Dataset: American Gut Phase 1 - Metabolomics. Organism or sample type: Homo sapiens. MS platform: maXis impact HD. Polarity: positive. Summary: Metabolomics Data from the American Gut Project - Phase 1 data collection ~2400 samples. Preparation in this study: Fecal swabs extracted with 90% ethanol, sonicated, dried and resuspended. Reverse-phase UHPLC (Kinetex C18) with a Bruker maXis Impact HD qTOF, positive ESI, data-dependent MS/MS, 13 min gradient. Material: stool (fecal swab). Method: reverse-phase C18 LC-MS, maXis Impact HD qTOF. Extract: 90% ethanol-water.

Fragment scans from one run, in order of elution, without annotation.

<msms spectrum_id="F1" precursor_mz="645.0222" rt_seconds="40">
<mz_values>645.0146 614.7103 592.8944 483.0431 459.4250 459.1564 451.9778 414.8459 377.4485 356.9128 327.0464 248.9164 230.2184 213.0257</mz_values>
<intensity_values>100.0 31.2 41.6 42.8 22.1 23.4 63.6 41.6 48.1 38.9 29.9 22.1 32.5 24.7</intensity_values>
</msms>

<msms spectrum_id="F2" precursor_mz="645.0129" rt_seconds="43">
<mz_values>625.7026 622.0154 562.2175 529.0820 514.7310 492.5962 486.7738 465.9034 454.9487 425.2266 385.8853 355.0023 316.9863 210.0504</mz_values>
<intensity_values>39.3 39.3 46.4 35.7 28.6 48.2 39.3 30.4 44.6 39.3 35.7 58.9 42.9 100.0</intensity_values>
</msms>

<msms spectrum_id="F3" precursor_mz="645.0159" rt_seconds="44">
<mz_values>645.0085 602.0743 557.4424 554.9948 471.8334 469.7326 401.9496 372.8751 353.2826 347.8253 312.3540 246.0299 237.0168 210.9227</mz_values>
<intensity_values>100.0 52.6 38.6 61.4 38.6 31.6 45.6 52.6 38.6 35.1 38.6 47.4 31.6 29.8</intensity_values>
</msms>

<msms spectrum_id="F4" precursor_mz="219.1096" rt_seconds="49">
<mz_values>217.1006 214.9270 213.9863 196.9944 177.0091</mz_values>
<intensity_values>100.0 24.2 16.7 15.8 21.7</intensity_values>
</msms>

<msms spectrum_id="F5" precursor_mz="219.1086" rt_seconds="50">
<mz_values>219.1093 217.1043 214.9276 192.0374 184.0720 176.1192 156.1011 115.0088 88.0505</mz_values>
<intensity_values>100.0 86.6 11.8 10.8 12.9 15.6 9.1 11.8 21.0</intensity_values>
</msms>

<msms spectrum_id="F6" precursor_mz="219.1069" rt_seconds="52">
<mz_values>219.1054 217.1055 212.9429 201.0721 195.9889 195.9437 189.9175 176.9251 161.0118 132.9037 131.0006 90.0579</mz_values>
<intensity_values>85.0 100.0 13.2 17.8 14.9 9.8 13.2 19.0 14.9 13.8 18.4 16.1</intensity_values>
</msms>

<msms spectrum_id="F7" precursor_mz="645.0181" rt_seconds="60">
<mz_values>561.0524 556.6251 521.0515 464.9994 462.8303 400.9945 371.9278 337.1953 336.9061 157.0989</mz_values>
<intensity_values>50.0 47.1 55.9 61.8 67.6 50.0 47.1 47.1 100.0 79.4</intensity_values>
</msms>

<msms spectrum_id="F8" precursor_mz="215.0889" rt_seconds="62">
<mz_values>215.0910 167.9954 134.9952 133.9344 131.9368</mz_values>
<intensity_values>100.0 68.9 55.6 40.0 62.2</intensity_values>
</msms>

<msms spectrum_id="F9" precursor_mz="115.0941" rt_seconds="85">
<mz_values>115.0904 97.0595 90.9447</mz_values>
<intensity_values>56.2 54.2 100.0</intensity_values>
</msms>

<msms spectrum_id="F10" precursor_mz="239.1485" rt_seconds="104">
<mz_values>239.1461 195.1164 192.9467 177.1644 177.1129 164.9502 163.0747 151.0932 136.9299 134.0920 133.0868 123.0965 107.0749 89.0586</mz_values>
<intensity_values>62.6 7.2 6.1 7.5 15.4 7.0 8.1 5.2 7.8 9.6 100.0 12.2 21.4 93.9</intensity_values>
</msms>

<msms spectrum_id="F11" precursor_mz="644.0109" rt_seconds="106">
<mz_values>644.0115 641.0099 601.8901 593.4820 547.6458 406.3056 391.9762 390.8589 364.2260 364.0084 337.1828 311.9379 258.9884 253.0053</mz_values>
<intensity_values>100.0 6.7 7.5 7.1 11.6 6.1 4.9 5.5 5.1 4.9 5.5 5.7 5.7 6.7</intensity_values>
</msms>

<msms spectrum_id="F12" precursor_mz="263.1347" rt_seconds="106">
<mz_values>263.1353 261.1308 261.0974 249.9265 232.8655 230.1074 209.0018 203.0384 194.9024 168.9138 135.0758</mz_values>
<intensity_values>42.1 100.0 8.1 3.5 2.3 2.1 3.0 3.8 2.1 2.6 3.7</intensity_values>
</msms>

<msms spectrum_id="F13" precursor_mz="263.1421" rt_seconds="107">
<mz_values>261.1294 213.2003 212.9556 204.0885 101.0612 84.9622</mz_values>
<intensity_values>100.0 3.0 2.7 2.1 3.3 2.2</intensity_values>
</msms>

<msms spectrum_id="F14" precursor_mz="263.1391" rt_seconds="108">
<mz_values>263.1380 261.1298 261.0897 261.0519 244.1697 238.9686 203.9542 192.0257</mz_values>
<intensity_values>30.1 100.0 4.5 2.7 2.0 2.5 2.7 3.9</intensity_values>
</msms>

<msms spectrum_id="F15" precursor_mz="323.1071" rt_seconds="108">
<mz_values>323.1068 321.1365 295.0952 278.0940 277.0932 275.0893 259.0882 254.9088 251.0779 233.0741 207.0538 189.0436 181.0408 163.0281</mz_values>
<intensity_values>13.1 10.2 11.9 14.0 100.0 8.7 8.5 7.7 15.5 10.4 40.2 15.3 9.0 21.5</intensity_values>
</msms>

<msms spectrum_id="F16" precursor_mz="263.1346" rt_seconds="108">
<mz_values>263.1353 261.1297 188.0308</mz_values>
<intensity_values>19.5 100.0 2.0</intensity_values>
</msms>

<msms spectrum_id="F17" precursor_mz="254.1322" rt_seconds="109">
<mz_values>239.1474 235.1198 207.1232 195.1245 177.1128 151.0905 147.0662 133.0857 132.0673 131.0686 121.0844 119.0649 103.0374 89.0593</mz_values>
<intensity_values>100.0 15.0 43.4 7.6 7.6 7.7 18.7 39.6 5.6 18.7 26.6 6.6 49.2 76.1</intensity_values>
</msms>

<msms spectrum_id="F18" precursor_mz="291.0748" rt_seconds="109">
<mz_values>291.0786 289.0858 262.0850 251.0787 235.0826 231.0862 221.0723 220.9298 195.0500 193.0465 177.0467 161.0193 131.9737 102.9711</mz_values>
<intensity_values>59.0 100.0 7.1 8.6 8.6 9.2 12.5 8.9 7.1 7.1 14.2 8.0 9.5 8.6</intensity_values>
</msms>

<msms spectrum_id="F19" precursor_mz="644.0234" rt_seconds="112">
<mz_values>644.0159 641.0105 612.7789 602.0328 582.9968 562.0989 539.7810 520.0041 506.8306 448.8830 280.1682 274.9223 198.9044 165.9463</mz_values>
<intensity_values>100.0 10.8 9.8 19.0 8.2 7.8 7.8 8.8 10.8 8.8 7.5 6.5 9.8 7.8</intensity_values>
</msms>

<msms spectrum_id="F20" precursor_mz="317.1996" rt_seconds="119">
<mz_values>286.9026 282.1569 264.1528 263.1526 260.0968 219.1272 176.1015 175.0954 156.8860 131.0681 113.0575 89.0583 88.0453 87.0435</mz_values>
<intensity_values>7.0 6.1 9.5 38.4 5.3 4.6 5.1 43.7 6.3 6.5 6.1 9.9 7.6 100.0</intensity_values>
</msms>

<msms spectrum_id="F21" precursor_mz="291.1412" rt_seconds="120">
<mz_values>291.1424 284.9850 271.1072 262.9687 261.1135 260.1139 259.1160 250.9420 240.9475 226.9094 206.0100 110.0640 107.0475 84.9610</mz_values>
<intensity_values>100.0 5.2 5.9 5.2 5.0 10.9 36.6 9.1 5.7 7.0 6.3 7.0 7.2 4.8</intensity_values>
</msms>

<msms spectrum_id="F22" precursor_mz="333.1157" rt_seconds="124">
<mz_values>333.1123 331.1556 327.8535 326.9788 318.1249 317.1211 310.0011 286.1101 231.0821 214.9373 175.0684 149.0624 118.9211 81.0684</mz_values>
<intensity_values>100.0 7.3 4.7 6.1 5.3 13.8 5.1 5.1 33.1 6.3 4.7 8.5 5.1 6.5</intensity_values>
</msms>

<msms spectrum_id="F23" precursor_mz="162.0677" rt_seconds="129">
<mz_values>162.0677 151.0236 148.0606 145.0191 140.0531 139.1774 139.0519 126.0404 125.0563 125.0238 119.0009 113.0367 88.9903</mz_values>
<intensity_values>66.7 20.8 41.5 13.2 45.9 22.0 100.0 56.6 20.1 19.5 12.0 10.7 15.1</intensity_values>
</msms>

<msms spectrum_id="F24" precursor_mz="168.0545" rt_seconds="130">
<mz_values>168.0539 162.9940 148.0580 147.0383 144.9587 139.0515 126.0463 125.9873 117.0393 114.9716 114.9501 113.0337 84.9566 80.9462</mz_values>
<intensity_values>100.0 3.2 14.2 3.1 2.3 6.9 12.1 3.8 2.9 2.3 2.9 2.8 5.3 3.8</intensity_values>
</msms>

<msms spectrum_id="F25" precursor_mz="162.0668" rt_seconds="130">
<mz_values>162.0646 148.0570 145.0181 139.0509 135.0503 129.0527 126.0442 124.9883 120.9985 119.0032 117.0331 104.0315 103.0774 100.9927</mz_values>
<intensity_values>18.5 36.6 27.3 100.0 12.0 14.4 48.1 11.6 13.4 16.2 19.9 20.8 11.6 19.9</intensity_values>
</msms>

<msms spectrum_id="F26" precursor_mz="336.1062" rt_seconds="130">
<mz_values>336.1068 334.1136 330.9215 263.0685 251.0779 247.0028 233.0671 221.0614 207.0542 204.0143 189.0408 159.0338 142.9971 115.0140</mz_values>
<intensity_values>100.0 55.9 22.9 30.5 83.0 29.6 30.5 39.0 34.7 29.6 40.7 21.2 23.7 26.3</intensity_values>
</msms>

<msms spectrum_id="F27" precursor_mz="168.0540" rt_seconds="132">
<mz_values>168.0544 164.0484 161.0087 154.0583 148.0532 140.0530 139.0513 133.0156 127.0376 126.0400 117.0373 104.0306 102.9696 84.9589</mz_values>
<intensity_values>100.0 6.3 4.4 5.0 5.6 3.7 19.1 4.7 4.3 11.3 3.7 4.3 5.8 11.3</intensity_values>
</msms>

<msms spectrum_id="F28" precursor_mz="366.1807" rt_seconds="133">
<mz_values>366.1790 348.1683 347.1649 321.1171 294.9148 288.9900 249.0477 225.0619 211.9938 207.0545 189.0563 142.9533 139.9811 132.0006</mz_values>
<intensity_values>28.9 14.1 100.0 3.8 4.2 4.6 4.1 3.9 4.8 5.1 3.7 3.7 3.7 4.2</intensity_values>
</msms>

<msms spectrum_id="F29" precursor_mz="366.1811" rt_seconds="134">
<mz_values>366.1810 364.1610 349.1819 348.1706 347.6681 347.1674 321.1134 283.1262 262.8863 240.0785 199.1688 188.9279 116.9859 105.0700</mz_values>
<intensity_values>43.3 7.1 6.9 17.8 3.3 100.0 9.5 3.4 3.7 4.9 4.0 4.4 6.5 4.7</intensity_values>
</msms>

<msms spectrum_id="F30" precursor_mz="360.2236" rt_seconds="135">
<mz_values>355.0460 308.1754 307.1755 300.0248 296.9925 219.1275 201.1165 175.0979 175.0802 157.0910 133.0853 131.0716 113.0588 87.0443</mz_values>
<intensity_values>11.3 20.3 100.0 11.3 12.3 16.9 12.3 18.3 18.3 10.0 25.2 16.3 16.9 71.1</intensity_values>
</msms>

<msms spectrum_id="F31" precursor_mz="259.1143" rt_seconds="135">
<mz_values>259.1153 255.9185 248.9427 244.8823 219.0867 215.0586 176.9413 163.0288 152.9521 107.0859</mz_values>
<intensity_values>100.0 5.8 5.0 4.5 6.1 6.1 9.0 7.4 5.5 5.3</intensity_values>
</msms>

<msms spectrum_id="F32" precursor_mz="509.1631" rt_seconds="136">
<mz_values>509.1650 507.1563 489.1677 444.2343 357.0823 349.1926 325.0945 319.0661 303.2171 265.1562 239.0940 207.0493 150.0526 133.0884</mz_values>
<intensity_values>100.0 12.7 9.1 11.2 7.5 12.2 7.5 8.3 7.8 9.9 7.0 6.8 8.1 7.8</intensity_values>
</msms>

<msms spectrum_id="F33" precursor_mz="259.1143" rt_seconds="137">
<mz_values>259.1168 223.1540 214.9943 202.8776 196.9935 192.9373 187.9592 167.9991</mz_values>
<intensity_values>100.0 4.7 6.0 5.8 4.1 3.7 4.7 6.0</intensity_values>
</msms>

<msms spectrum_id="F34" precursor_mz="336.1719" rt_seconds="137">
<mz_values>333.8767 316.9863 314.0086 306.0415 304.1475 304.0213 303.1413 303.1006 296.9062 283.0846 279.1009 251.0204 235.1150 166.0215</mz_values>
<intensity_values>4.3 7.0 5.8 6.0 30.4 7.4 100.0 4.1 6.4 5.1 4.7 4.7 3.9 5.5</intensity_values>
</msms>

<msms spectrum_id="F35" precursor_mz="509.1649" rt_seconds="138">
<mz_values>509.1664 507.1767 490.2531 476.2783 467.1959 429.1683 426.6638 397.0114 387.0156 355.4250 350.9843 259.1193 231.1290 195.0590</mz_values>
<intensity_values>100.0 3.3 4.3 3.3 3.1 3.9 3.5 3.6 3.4 3.3 4.9 4.3 3.3 3.6</intensity_values>
</msms>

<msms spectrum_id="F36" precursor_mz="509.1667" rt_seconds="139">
<mz_values>509.1619 430.0193 429.1749 418.8407 414.9865 401.8420 399.2682 293.1036 285.1682 239.0686 227.2028 133.0862 131.0706 106.0717</mz_values>
<intensity_values>100.0 5.4 11.4 5.4 4.2 8.0 5.8 6.5 4.5 4.4 5.4 5.1 4.2 5.6</intensity_values>
</msms>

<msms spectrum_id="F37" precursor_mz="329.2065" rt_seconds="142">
<mz_values>329.2058 327.2008 283.1756 265.1715 239.1488 221.1385 195.1228 178.1138 177.1118 134.0900 133.0855 90.0635 89.0595 87.0442</mz_values>
<intensity_values>4.2 92.9 5.3 2.2 5.1 8.0 2.6 5.1 30.7 8.8 100.0 7.4 83.0 3.7</intensity_values>
</msms>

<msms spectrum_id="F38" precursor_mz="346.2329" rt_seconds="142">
<mz_values>344.2268 329.2071 328.2039 327.2011 283.1738 239.1469 221.1394 178.1159 177.1125 134.0886 133.0852 89.0597</mz_values>
<intensity_values>5.2 4.2 28.5 100.0 4.5 4.9 5.7 3.2 15.9 2.8 42.4 44.1</intensity_values>
</msms>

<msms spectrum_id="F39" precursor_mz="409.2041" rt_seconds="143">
<mz_values>409.2053 407.1989 405.1988 392.1990 391.3755 391.1971 365.1477 329.1107 321.2254 319.1707 277.0883 267.0889 209.9799 207.0490</mz_values>
<intensity_values>100.0 4.8 2.8 6.4 2.9 25.0 15.6 2.8 2.9 2.8 4.7 3.4 2.9 4.4</intensity_values>
</msms>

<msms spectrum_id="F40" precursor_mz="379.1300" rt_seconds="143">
<mz_values>379.1338 377.1405 321.1175 320.1387 319.1313 319.0886 277.0922 259.0706 231.0512 221.0721 215.0573 182.0760 177.0377 145.0141</mz_values>
<intensity_values>50.6 100.0 2.6 2.5 14.3 2.2 4.8 3.9 2.2 2.9 2.4 2.3 2.2 2.4</intensity_values>
</msms>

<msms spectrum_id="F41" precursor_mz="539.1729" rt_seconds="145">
<mz_values>539.1737 537.1635 536.1696 424.8446 419.2276 404.6865 391.1974 350.2662 332.0202 287.1409 273.0864 239.0864 237.0713 151.0364</mz_values>
<intensity_values>100.0 6.3 5.3 3.9 19.6 5.1 4.0 4.0 3.9 4.5 3.8 5.8 5.3 4.7</intensity_values>
</msms>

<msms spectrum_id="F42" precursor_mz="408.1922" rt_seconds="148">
<mz_values>408.1939 391.2091 364.1678 363.1631 352.0262 320.1412 319.1327 305.1585 261.1223 217.1053 207.0539 206.9842 153.0261 123.1181</mz_values>
<intensity_values>100.0 10.4 6.6 12.3 4.4 4.4 4.8 7.4 3.8 3.7 5.0 4.5 4.2 3.9</intensity_values>
</msms>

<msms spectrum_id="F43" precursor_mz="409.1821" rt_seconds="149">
<mz_values>409.1828 407.1874</mz_values>
<intensity_values>42.3 100.0</intensity_values>
</msms>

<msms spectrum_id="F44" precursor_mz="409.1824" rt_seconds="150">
<mz_values>409.1839 407.1883 349.1826</mz_values>
<intensity_values>34.8 100.0 10.1</intensity_values>
</msms>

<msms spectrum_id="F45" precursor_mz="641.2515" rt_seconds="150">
<mz_values>373.2304 372.2308 371.2274 272.0330 271.0335 221.1337 177.1104 156.0113 134.0877 133.0858 90.0623 89.0593</mz_values>
<intensity_values>2.3 14.8 100.0 2.2 9.4 3.8 11.9 13.9 2.4 18.2 2.7 20.7</intensity_values>
</msms>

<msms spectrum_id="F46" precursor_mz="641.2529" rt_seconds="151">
<mz_values>453.2178 409.1755 373.2332 372.2323 371.2269 327.2095 273.0076 271.0308 177.1111 157.0119 156.0115 133.0844 89.0603 87.0418</mz_values>
<intensity_values>2.3 2.5 2.9 14.7 100.0 5.5 2.6 10.0 8.2 5.7 6.3 28.4 13.1 3.5</intensity_values>
</msms>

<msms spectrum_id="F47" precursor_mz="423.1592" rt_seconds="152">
<mz_values>423.1596 421.1684 421.0024 363.1620 321.1167 319.1379 305.1550 277.0918 271.0343 251.0788 213.9872 207.0533 163.0276 111.0753</mz_values>
<intensity_values>54.1 100.0 3.8 15.8 3.9 3.5 2.9 3.8 5.2 10.1 3.2 6.5 3.0 2.9</intensity_values>
</msms>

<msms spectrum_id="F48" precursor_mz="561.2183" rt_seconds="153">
<mz_values>559.2382 503.1070 496.2725 483.2689 482.2622 481.2626 445.2062 375.0247 293.0174 257.0865 251.0748 177.1246 158.1059 145.0446</mz_values>
<intensity_values>23.8 11.1 8.3 9.3 16.4 100.0 8.9 8.3 11.7 8.6 9.9 8.9 9.9 11.1</intensity_values>
</msms>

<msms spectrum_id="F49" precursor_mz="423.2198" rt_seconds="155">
<mz_values>423.2246 421.1690 421.1001 404.1888 382.9994 363.1630 345.1496 341.7314 305.1547 305.0450 267.1371 176.9373 131.0640 89.0582</mz_values>
<intensity_values>100.0 60.8 7.4 13.2 7.1 10.0 12.2 8.0 10.0 9.3 11.6 8.7 9.6 10.6</intensity_values>
</msms>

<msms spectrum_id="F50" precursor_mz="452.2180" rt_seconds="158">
<mz_values>452.2180 394.2122 393.2095</mz_values>
<intensity_values>100.0 8.3 57.6</intensity_values>
</msms>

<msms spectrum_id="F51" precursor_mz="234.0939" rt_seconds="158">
<mz_values>234.0938 207.0560 205.0901 191.0327 190.0222 182.0547 181.0601 177.0480 168.0563 161.0660 152.0592 146.0440 133.0167 117.0410</mz_values>
<intensity_values>100.0 7.7 15.3 4.9 4.0 4.3 4.1 6.9 8.4 19.1 6.2 7.8 4.1 4.1</intensity_values>
</msms>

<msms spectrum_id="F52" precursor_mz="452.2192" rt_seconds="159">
<mz_values>452.2188 394.2133 393.2104</mz_values>
<intensity_values>100.0 16.0 60.1</intensity_values>
</msms>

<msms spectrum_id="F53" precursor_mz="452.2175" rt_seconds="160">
<mz_values>452.2187 450.2432 428.1696 394.2154 393.2112</mz_values>
<intensity_values>100.0 3.8 1.8 6.5 38.5</intensity_values>
</msms>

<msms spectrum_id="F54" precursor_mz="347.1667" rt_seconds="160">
<mz_values>347.1668 345.1513 345.0965 329.1145 287.1440 256.9732 246.0678 241.0347 239.0275 205.0762 194.9965 191.0546 157.0171 127.0652</mz_values>
<intensity_values>100.0 23.7 3.5 3.4 3.1 4.0 3.7 3.0 3.6 2.9 3.8 3.5 3.1 3.9</intensity_values>
</msms>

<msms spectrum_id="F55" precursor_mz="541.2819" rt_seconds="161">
<mz_values>541.2850 539.2636 539.2162 523.2793 521.1608 498.4424 461.0843 443.7309 435.1951 395.2226 285.0930 199.0275 179.1469 177.0730</mz_values>
<intensity_values>100.0 16.9 4.4 15.3 5.4 5.1 4.3 4.4 5.1 7.9 3.9 3.7 4.2 4.0</intensity_values>
</msms>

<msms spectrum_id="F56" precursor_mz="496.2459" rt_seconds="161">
<mz_values>496.2468 493.2482 479.2401 461.9874 451.2132 432.9874 407.1955 397.1652 365.2896 362.0273 355.1451 303.0319 243.1231 160.0419</mz_values>
<intensity_values>100.0 9.5 13.3 7.6 16.9 6.7 7.6 6.2 9.5 7.1 7.1 8.1 6.2 7.4</intensity_values>
</msms>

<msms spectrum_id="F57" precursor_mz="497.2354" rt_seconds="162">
<mz_values>497.2369 495.2398 495.1543</mz_values>
<intensity_values>53.3 100.0 2.0</intensity_values>
</msms>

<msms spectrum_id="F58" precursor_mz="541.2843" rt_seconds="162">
<mz_values>541.2859 539.2760 523.2726 498.2272 497.2279 481.2504 481.2219 453.1956 411.4366 365.1446 280.0228 251.0870 233.0682 189.0414</mz_values>
<intensity_values>100.0 28.7 34.2 38.9 67.6 12.8 10.4 7.1 8.4 9.2 8.1 11.6 14.5 8.3</intensity_values>
</msms>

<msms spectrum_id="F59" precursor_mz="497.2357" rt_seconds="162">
<mz_values>497.2369 495.2403 437.2355</mz_values>
<intensity_values>43.5 100.0 3.3</intensity_values>
</msms>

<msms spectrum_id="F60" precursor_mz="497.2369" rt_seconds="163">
<mz_values>497.2378 495.2410 438.2403 437.2353</mz_values>
<intensity_values>15.5 100.0 2.2 9.5</intensity_values>
</msms>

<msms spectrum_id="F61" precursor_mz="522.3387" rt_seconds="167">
<mz_values>522.3364 520.3324 505.3132 504.3093 503.3064 415.2526 309.1901 265.1621 221.1375 177.1119 134.0888 133.0855 89.0596 87.0444</mz_values>
<intensity_values>4.1 92.1 5.4 20.4 100.0 2.7 3.3 3.8 6.7 21.4 3.0 43.1 43.0 3.3</intensity_values>
</msms>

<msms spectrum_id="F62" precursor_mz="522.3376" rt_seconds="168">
<mz_values>522.3379 520.3323 505.3111 504.3092 503.3062 459.2801 309.1907 265.1642 221.1369 177.1120 133.0853 131.0694 89.0595 87.0437</mz_values>
<intensity_values>5.2 91.1 5.6 19.5 100.0 3.1 2.8 3.3 7.0 22.3 47.6 2.5 44.6 4.7</intensity_values>
</msms>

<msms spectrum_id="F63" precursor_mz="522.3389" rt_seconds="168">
<mz_values>522.3375 520.3320 505.3129 504.3087 503.3054 459.2790 309.1920 265.1626 221.1376 177.1115 134.0889 133.0855 89.0595 87.0446</mz_values>
<intensity_values>5.8 89.0 4.9 20.9 100.0 3.2 2.7 4.3 6.8 21.1 3.6 47.3 47.7 4.1</intensity_values>
</msms>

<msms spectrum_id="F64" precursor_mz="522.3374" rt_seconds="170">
<mz_values>522.3396 520.3320 505.3091 504.3089 503.3061 459.2789 415.2504 265.1653 221.1357 177.1122 134.0887 133.0855 131.0703 89.0595</mz_values>
<intensity_values>3.8 93.5 5.1 24.9 100.0 3.3 3.4 4.1 5.1 22.2 4.0 56.5 3.4 50.7</intensity_values>
</msms>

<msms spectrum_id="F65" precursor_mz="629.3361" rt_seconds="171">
<mz_values>629.3364 627.3265 626.2214 612.3313 611.3251 586.0715 585.2896 573.3422 523.2796 452.9798 415.2706 402.0289 365.1585 215.1033</mz_values>
<intensity_values>100.0 28.5 5.4 10.9 35.6 5.5 6.4 7.7 5.4 5.2 7.6 6.0 5.2 7.2</intensity_values>
</msms>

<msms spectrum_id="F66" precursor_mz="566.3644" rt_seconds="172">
<mz_values>566.3674 564.3585 549.3387 548.3356 547.3320 503.3043 309.1875 265.1630 221.1376 177.1119 134.0889 133.0855 89.0596 87.0438</mz_values>
<intensity_values>5.0 100.0 4.0 15.8 67.5 2.1 2.4 3.1 4.3 16.7 2.4 39.6 35.1 3.2</intensity_values>
</msms>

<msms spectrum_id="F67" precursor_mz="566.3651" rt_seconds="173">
<mz_values>566.3638 564.3589 549.3366 548.3353 547.3322 309.1887 221.1375 177.1113 133.0855 89.0596 87.0444</mz_values>
<intensity_values>5.6 100.0 3.9 15.2 62.5 2.1 3.6 12.5 27.0 25.2 2.1</intensity_values>
</msms>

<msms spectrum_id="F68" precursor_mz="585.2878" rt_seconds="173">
<mz_values>585.2886 583.2935 583.2119</mz_values>
<intensity_values>76.3 100.0 2.1</intensity_values>
</msms>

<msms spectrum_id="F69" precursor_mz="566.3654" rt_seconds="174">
<mz_values>566.3668 564.3587 549.3374 548.3353 547.3320 265.1651 221.1384 177.1118 134.0901 133.0855 131.0704 89.0595</mz_values>
<intensity_values>5.5 100.0 4.1 14.1 62.1 2.8 3.3 13.7 3.3 35.4 2.3 33.8</intensity_values>
</msms>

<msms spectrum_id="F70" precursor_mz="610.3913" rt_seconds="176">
<mz_values>610.3915 608.3849 593.3638 592.3615 591.3586 265.1647 221.1369 177.1113 134.0887 133.0857 89.0596 87.0441</mz_values>
<intensity_values>6.6 100.0 2.7 11.2 43.6 2.1 4.8 10.8 2.4 30.8 33.0 3.9</intensity_values>
</msms>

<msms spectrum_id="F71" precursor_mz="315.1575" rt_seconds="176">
<mz_values>315.1559 294.1436 293.1419 277.0875 271.1309 251.0818 218.0948 207.0519 189.0451 188.1048 177.1092 161.0652 133.0870 89.0586</mz_values>
<intensity_values>100.0 2.4 5.9 3.5 5.8 6.0 2.6 7.6 5.8 3.3 4.3 3.2 2.3 6.3</intensity_values>
</msms>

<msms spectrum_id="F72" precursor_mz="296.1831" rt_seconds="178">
<mz_values>283.1725 221.1364 177.1103 155.0988 146.0939 133.0857 131.0709 124.0803 111.0750 102.0676 90.0639 89.0589 87.0455 80.0544</mz_values>
<intensity_values>7.3 5.6 25.9 24.6 11.4 91.4 4.6 28.9 7.1 28.3 6.5 100.0 4.7 13.5</intensity_values>
</msms>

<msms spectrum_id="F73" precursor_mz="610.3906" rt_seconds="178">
<mz_values>610.3928 608.3857 593.3638 592.3633 591.3584 221.1373 177.1120 133.0856 89.0598 87.0436</mz_values>
<intensity_values>6.6 100.0 3.3 11.6 48.5 3.5 12.3 30.2 27.0 2.6</intensity_values>
</msms>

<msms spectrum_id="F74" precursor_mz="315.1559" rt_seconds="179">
<mz_values>315.1556 293.1440 278.0966 277.0966 240.1129 233.0662 218.0978 207.0525 189.0422 183.0747 166.0935 145.0143 144.0745 89.0591</mz_values>
<intensity_values>100.0 7.7 2.3 4.4 2.9 4.1 5.1 5.9 5.9 2.3 2.8 4.0 3.3 4.1</intensity_values>
</msms>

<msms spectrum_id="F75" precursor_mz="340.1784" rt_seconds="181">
<mz_values>340.1790 338.1718 337.6687 330.2028 313.9528 277.0999 210.1150 170.0565 166.0902 164.0422 140.9163 133.0861 89.0611 75.8938</mz_values>
<intensity_values>100.0 5.0 1.5 0.7 0.6 0.6 0.6 0.7 1.2 0.7 0.5 1.3 2.7 0.8</intensity_values>
</msms>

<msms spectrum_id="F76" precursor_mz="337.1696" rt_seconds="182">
<mz_values>337.1696 329.1847 315.6584 315.1570 277.0915 251.0794 233.0698 196.0876 188.1052 177.1115 166.0872 144.0774 133.0858 89.0605</mz_values>
<intensity_values>100.0 4.7 4.3 6.3 3.5 5.5 4.4 3.9 5.7 4.7 6.8 10.9 10.4 25.8</intensity_values>
</msms>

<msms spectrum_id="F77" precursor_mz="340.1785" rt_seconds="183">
<mz_values>340.1788 338.1745 337.1673 329.7000 329.1775 260.1559 241.1152 188.1040 177.0639 173.0755 134.0745 133.0841 133.0169 89.0604</mz_values>
<intensity_values>100.0 1.7 1.1 1.5 1.2 1.0 1.6 1.4 1.3 1.0 1.3 3.3 1.3 3.5</intensity_values>
</msms>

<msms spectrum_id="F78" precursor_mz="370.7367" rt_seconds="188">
<mz_values>369.1826 362.2226 243.1490 221.1401 199.1242 188.1043 177.1126 166.0898 155.1014 144.0768 133.0856 124.0800 102.0672 89.0594</mz_values>
<intensity_values>30.5 14.2 8.2 12.1 24.6 10.5 41.1 10.9 22.9 19.1 100.0 14.7 9.3 93.4</intensity_values>
</msms>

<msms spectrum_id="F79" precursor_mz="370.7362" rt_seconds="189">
<mz_values>369.1848 362.2219 243.1559 221.1401 199.1249 188.1056 177.1132 166.0902 155.0981 144.0764 133.0856 122.0637 89.0597 80.0545</mz_values>
<intensity_values>7.2 9.1 4.8 18.4 13.5 10.0 43.2 14.1 16.8 6.2 66.9 4.4 100.0 7.0</intensity_values>
</msms>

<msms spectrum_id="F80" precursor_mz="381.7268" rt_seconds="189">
<mz_values>374.2146 373.7204 373.2115 362.7214 254.1412 251.0817 232.1302 210.1189 188.1025 177.1119 166.0904 144.0781 133.0849 89.0596</mz_values>
<intensity_values>6.3 9.5 35.0 8.2 12.9 8.9 23.0 28.0 32.0 33.5 42.3 21.6 72.7 100.0</intensity_values>
</msms>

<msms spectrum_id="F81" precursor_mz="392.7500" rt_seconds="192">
<mz_values>391.1902 384.2345 232.1282 221.1386 210.1149 199.1250 188.1038 177.1119 166.0888 155.0982 144.0767 133.0853 102.0670 89.0598</mz_values>
<intensity_values>17.3 20.7 9.0 19.8 9.3 20.2 9.7 67.7 7.9 15.1 10.6 100.0 14.4 95.7</intensity_values>
</msms>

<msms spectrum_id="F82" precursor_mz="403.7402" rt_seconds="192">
<mz_values>395.7328 395.2279 384.2369 254.1433 232.1357 221.1368 210.1166 189.0418 188.1027 177.1112 166.0906 144.0775 133.0855 89.0592</mz_values>
<intensity_values>22.6 89.8 14.4 24.7 17.6 10.7 60.0 13.1 49.3 48.7 47.4 45.4 73.5 100.0</intensity_values>
</msms>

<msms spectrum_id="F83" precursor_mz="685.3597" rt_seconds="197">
<mz_values>685.3634 683.3740 683.3092 683.2673 681.4135 582.7939 569.3137 488.8393 448.2282 348.1944 299.1163 249.1399 133.0863 87.0415</mz_values>
<intensity_values>100.0 4.4 5.7 4.0 4.3 3.9 5.0 4.2 4.0 3.9 4.3 4.4 5.6 3.7</intensity_values>
</msms>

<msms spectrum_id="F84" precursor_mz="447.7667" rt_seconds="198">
<mz_values>439.7588 439.2547 436.7696 428.7672 428.2613 254.1424 232.1303 221.1378 188.1016 177.1124 166.0885 144.0775 133.0856 89.0598</mz_values>
<intensity_values>26.4 48.0 12.2 16.2 15.4 21.0 37.3 23.8 16.1 26.5 30.6 25.4 71.7 100.0</intensity_values>
</msms>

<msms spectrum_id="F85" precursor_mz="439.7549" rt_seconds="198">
<mz_values>254.1406 243.1514 232.1295 221.1380 210.1159 188.1021 177.1123 166.0889 144.0769 134.0865 133.0857 124.0803 90.0627 89.0595</mz_values>
<intensity_values>12.4 9.3 19.9 10.6 16.6 35.4 46.5 27.4 32.5 8.3 74.1 9.0 11.0 100.0</intensity_values>
</msms>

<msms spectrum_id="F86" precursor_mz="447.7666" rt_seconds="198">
<mz_values>440.2590 439.7551 439.2525 254.1410 232.1294 221.1349 210.1171 188.1035 177.1117 166.0897 144.0764 134.0902 133.0858 89.0596</mz_values>
<intensity_values>13.1 33.8 54.7 12.9 21.8 12.9 24.9 40.8 37.0 40.4 23.4 12.6 84.5 100.0</intensity_values>
</msms>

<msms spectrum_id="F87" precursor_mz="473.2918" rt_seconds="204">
<mz_values>243.1540 221.1378 199.1247 177.1123 155.1015 146.0941 134.0893 133.0857 131.0692 124.0809 102.0683 89.0593 87.0450 80.0540</mz_values>
<intensity_values>7.8 21.9 15.1 72.1 16.1 13.2 6.9 100.0 7.2 9.6 16.6 89.8 18.0 13.3</intensity_values>
</msms>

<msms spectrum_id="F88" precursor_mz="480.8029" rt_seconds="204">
<mz_values>479.2462 243.1504 232.1290 221.1378 199.1259 188.1030 177.1125 166.0913 155.0996 144.0768 134.0895 133.0855 102.0674 89.0597</mz_values>
<intensity_values>12.6 13.7 10.2 29.2 16.8 14.4 44.9 22.2 10.7 13.8 8.3 70.4 9.1 100.0</intensity_values>
</msms>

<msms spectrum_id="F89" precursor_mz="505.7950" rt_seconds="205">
<mz_values>254.1401 232.1317 221.1374 210.1158 199.1260 188.1025 177.1121 166.0906 155.1004 144.0766 134.0896 133.0854 124.0809 89.0597</mz_values>
<intensity_values>8.0 11.6 24.8 17.7 12.7 20.1 46.7 12.8 7.4 14.0 10.0 75.3 6.9 100.0</intensity_values>
</msms>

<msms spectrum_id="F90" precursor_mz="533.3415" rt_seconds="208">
<mz_values>533.3365 527.8085 527.3099 525.3288 524.8281 276.1576 232.1288 221.1378 210.1196 188.1039 177.1128 166.0911 133.0852 89.0590</mz_values>
<intensity_values>19.4 26.6 49.6 25.0 34.2 20.0 27.8 23.4 20.4 31.4 41.6 17.0 100.0 74.3</intensity_values>
</msms>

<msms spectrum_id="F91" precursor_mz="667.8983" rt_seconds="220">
<mz_values>667.9003 665.9240 665.4221 660.3862 659.8824 659.3885 657.4091 656.9125 221.1401 177.1130 166.0913 144.0784 133.0850 89.0593</mz_values>
<intensity_values>100.0 39.9 53.0 13.0 14.7 24.4 16.8 32.4 15.1 34.2 11.3 9.8 58.7 38.5</intensity_values>
</msms>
